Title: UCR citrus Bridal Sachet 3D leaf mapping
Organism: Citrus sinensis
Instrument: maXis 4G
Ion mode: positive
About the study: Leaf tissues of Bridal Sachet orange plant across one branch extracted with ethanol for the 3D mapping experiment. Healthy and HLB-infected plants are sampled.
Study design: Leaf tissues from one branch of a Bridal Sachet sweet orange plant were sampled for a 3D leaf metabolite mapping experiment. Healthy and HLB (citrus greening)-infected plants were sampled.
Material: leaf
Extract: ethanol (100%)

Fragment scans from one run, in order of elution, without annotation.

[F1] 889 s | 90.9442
intense (>30%): 87.997 88.020
moderate (5-30%): 76.511 78.495 80.303 85.515 87.504 88.557 88.621 88.804

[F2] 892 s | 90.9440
intense (>30%): 79.013 86.999 87.999
moderate (5-30%): 77.989 85.016 88.020

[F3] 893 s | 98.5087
intense (>30%): 87.000 96.006
moderate (5-30%): 97.007

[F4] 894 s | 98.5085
intense (>30%): 87.000 96.006
faint (<5%): 90.939 95.007 97.007

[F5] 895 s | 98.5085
intense (>30%): 87.000 96.006
moderate (5-30%): 77.994 97.007
faint (<5%): 86.002 90.945 95.011

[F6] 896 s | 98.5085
intense (>30%): 87.001 96.006
moderate (5-30%): 77.995 88.002 97.005
faint (<5%): 90.944

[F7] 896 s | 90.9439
intense (>30%): 87.000 88.019 90.943
moderate (5-30%): 78.994 79.015 87.999

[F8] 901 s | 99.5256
intense (>30%): 87.001 96.008
moderate (5-30%): 88.000
